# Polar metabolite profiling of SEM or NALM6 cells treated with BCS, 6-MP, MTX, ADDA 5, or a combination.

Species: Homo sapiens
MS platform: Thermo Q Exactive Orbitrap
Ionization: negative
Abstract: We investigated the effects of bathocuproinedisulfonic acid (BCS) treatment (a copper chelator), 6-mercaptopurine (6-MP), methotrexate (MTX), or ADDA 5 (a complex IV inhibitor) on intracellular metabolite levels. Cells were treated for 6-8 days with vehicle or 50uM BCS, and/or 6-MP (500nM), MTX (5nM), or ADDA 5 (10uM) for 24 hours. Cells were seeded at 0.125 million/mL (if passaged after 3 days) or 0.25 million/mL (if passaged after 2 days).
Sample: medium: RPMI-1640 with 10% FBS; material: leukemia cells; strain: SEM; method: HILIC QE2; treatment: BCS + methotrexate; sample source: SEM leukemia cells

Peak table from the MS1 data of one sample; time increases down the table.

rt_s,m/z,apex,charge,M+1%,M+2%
437,192.052,5.7e5,-,-,-
437,150.068,5.7e5,-,-,-
437,313.104,5.3e5,-,-,-
437,133.042,4.8e5,-,-,-
437,235.046,4.6e5,-,-,-
437,116.037,4.5e5,-,-,-
437,436.046,4.4e5,-,-,-
437,271.057,4.4e5,-,-,-
437,158.015,4.2e5,-,-,-
437,301.068,3.9e5,-,-,-
437,263.041,3.7e5,-,-,-
437,149.037,3.7e5,-,-,-
437,291.053,3.3e5,-,-,-
437,513.046,2.9e5,-,-,-
437,215.068,2.9e5,-,-,-
437,300.073,2.8e5,-,-,-
437,465.100,2.8e5,-,-,-
437,163.053,2.8e5,-,-,-
437,193.036,2.8e5,-,-,-
437,74.025,2.6e5,-,-,-
437,432.061,2.5e5,1,18,-
437,199.073,2.5e5,-,-,-
437,286.057,2.4e5,-,-,-
437,200.057,2.3e5,-,-,-
437,774.963,2.2e5,-,-,-
437,386.973,2.1e5,-,-,-
437,423.998,2.0e5,-,-,-
437,153.992,2.0e5,-,-,-
437,368.982,1.9e5,-,-,-
437,237.062,1.8e5,-,-,-
437,270.062,1.8e5,-,-,-
437,164.060,1.8e5,-,-,-
437,351.959,1.8e5,-,-,-
437,328.068,1.6e5,-,-,-
437,91.249,1.6e5,-,-,-
437,186.042,1.6e5,-,-,-
437,193.063,1.6e5,-,-,-
437,315.083,1.6e5,-,-,-
437,384.961,1.5e5,-,-,-
437,275.088,1.5e5,-,-,-
437,357.094,1.5e5,-,-,-
437,287.088,1.4e5,-,-,-
437,376.058,1.4e5,-,-,-
439,342.094,1.1e6,1,16,-
439,256.047,9.2e5,1,12,-
439,287.041,8.5e5,1,13,-
439,439.046,7.7e5,1,23,-
439,333.047,7.5e5,-,-,-
439,291.036,5.3e5,-,-,-
439,377.054,5.1e5,-,-,-
439,289.057,4.1e5,-,-,-
439,457.057,3.4e5,-,-,-
439,322.997,3.2e5,-,-,-
439,284.041,3.1e5,-,-,-
439,523.131,3.0e5,1,29,-
439,505.002,2.8e5,1,20,-
439,225.052,2.5e5,-,-,-
439,390.049,2.4e5,-,-,-
439,288.975,2.1e5,-,-,-
439,319.048,2.0e5,-,-,-
439,242.067,1.7e5,-,-,-
439,244.008,1.5e5,-,-,-
439,153.021,2.2e6,1,8,-
439,229.987,2.1e6,-,-,-
439,142.016,2.0e6,-,-,-
439,123.058,1.6e6,-,-,-
439,241.021,1.5e6,1,8,-
439,135.058,1.4e6,-,-,-
439,350.976,1.3e6,-,-,-
439,273.073,1.2e6,1,16,-
439,247.046,1.2e6,1,13,-
439,217.036,1.0e6,-,-,-
439,150.003,1.0e6,-,-,-
439,140.000,1.0e6,-,-,-
439,83.014,9.3e5,-,-,-
439,177.041,8.6e5,-,-,-
439,183.078,7.5e5,-,-,-
439,426.937,6.6e5,-,-,-
439,593.960,6.6e5,1,37,-
439,124.005,6.5e5,-,-,-
439,303.084,5.7e5,1,15,-
439,127.005,5.7e5,-,-,-
439,187.026,5.5e5,-,-,-
439,201.982,5.4e5,-,-,-
439,197.031,5.4e5,-,-,-
439,137.037,5.1e5,-,-,-
439,413.084,5.1e5,-,-,-
439,229.083,4.7e5,-,-,-
439,359.110,4.0e5,-,-,-
439,394.987,4.0e5,-,-,-
439,76.012,3.8e5,-,-,-
439,139.053,3.6e5,-,-,-
439,73.029,3.6e5,-,-,-
439,381.970,3.6e5,-,-,-
439,319.067,3.5e5,-,-,-
439,72.993,3.4e5,-,-,-
439,202.073,3.4e5,-,-,-
439,227.068,3.2e5,-,-,-
439,465.070,3.2e5,-,-,-
439,212.057,3.1e5,-,-,-
439,122.008,3.1e5,-,-,-
439,189.041,3.0e5,-,-,-
439,283.094,3.0e5,-,-,-
439,373.022,2.9e5,-,-,-
439,115.041,2.6e5,-,-,-
439,429.079,2.6e5,1,19,-
439,108.005,2.5e5,-,-,-
439,280.069,2.4e5,-,-,-
439,341.099,2.4e5,-,-,-
439,232.047,2.3e5,-,-,-
439,353.073,2.3e5,-,-,-
439,313.068,2.2e5,-,-,-
439,154.052,2.2e5,-,-,-
439,112.042,2.0e5,-,-,-
439,254.079,1.9e5,-,-,-
439,147.058,1.9e5,-,-,-
439,311.088,1.9e5,-,-,-
439,689.028,1.9e5,-,-,-
439,377.073,1.8e5,-,-,-
439,179.047,1.8e5,-,-,-
439,150.045,1.8e5,-,-,-
439,312.036,1.8e5,-,-,-
439,353.037,1.7e5,-,-,-
439,318.047,1.7e5,-,-,-
439,347.043,1.6e5,-,-,-
439,185.010,1.6e5,-,-,-
439,459.089,1.5e5,-,-,-
439,415.100,1.5e5,-,-,-
439,329.099,1.5e5,-,-,-
439,264.072,1.4e5,-,-,-
439,184.062,1.4e5,-,-,-
440,518.963,1.9e6,1,21,11
440,492.067,4.1e5,-,-,-
440,292.011,2.4e5,-,-,-
440,417.048,1.4e5,-,-,-
440,493.064,1.6e6,1,18,-
440,275.021,1.3e6,1,9,-
440,255.062,9.8e5,-,-,-
440,125.026,7.5e5,-,-,-
440,385.089,7.5e5,1,22,-
440,273.062,7.3e5,1,11,-
440,171.042,7.2e5,-,-,-
440,199.026,5.9e5,-,-,-
440,245.030,4.1e5,-,-,-
440,317.052,3.8e5,-,-,-
440,244.046,3.5e5,-,-,-
440,563.108,3.4e5,1,16,-
440,126.021,3.4e5,-,-,-
440,187.098,3.1e5,-,-,-
440,140.037,3.0e5,-,-,-
440,257.031,2.9e5,-,-,-
440,353.008,2.9e5,-,-,-
440,407.064,2.8e5,-,-,-
440,202.037,2.6e5,-,-,-
440,136.042,2.4e5,-,-,-
440,213.041,2.3e5,-,-,-
440,447.059,2.2e5,-,-,-
440,204.052,2.0e5,-,-,-
440,504.080,1.9e5,-,-,-
440,276.044,1.7e5,-,-,-
440,401.066,1.6e5,-,-,-
440,252.486,1.6e5,-,-,-
440,525.082,1.4e5,-,-,-
440,447.090,1.4e5,-,-,-
441,361.022,9.5e5,-,-,-
441,425.085,2.6e5,-,-,-
441,360.026,2.0e5,-,-,-
442,161.010,1.7e6,-,-,-
442,152.997,1.6e6,-,-,-
442,71.014,1.2e6,-,-,-
442,303.036,6.8e5,-,-,-
442,201.089,6.5e5,-,-,-
442,485.079,5.9e5,-,-,-
442,181.063,4.7e5,-,-,-
442,381.040,4.2e5,-,-,-
442,188.021,3.0e5,-,-,-
442,143.036,2.8e5,-,-,-
442,291.974,2.8e5,-,-,-
442,114.021,2.7e5,-,-,-
442,102.028,2.4e5,-,-,-
442,334.990,2.2e5,-,-,-
442,131.000,2.1e5,-,-,-
442,272.041,1.7e5,-,-,-
442,314.052,1.6e5,-,-,-
442,631.110,1.6e5,-,-,-
442,307.970,1.5e5,-,-,-
442,331.079,1.4e5,-,-,-
442,337.067,1.4e5,-,-,-
443,298.003,9.6e5,-,-,-
443,315.017,2.2e5,-,-,-
443,586.993,2.0e6,1,18,7
443,350.975,1.9e6,-,-,-
443,275.979,1.8e6,-,-,-
443,122.992,1.7e6,-,-,-
443,426.937,1.4e6,-,-,-
443,273.976,1.4e6,-,-,-
443,269.039,1.3e6,-,-,-
443,303.974,1.2e6,-,-,-
443,245.015,1.1e6,-,-,-
443,332.062,8.7e5,-,-,-
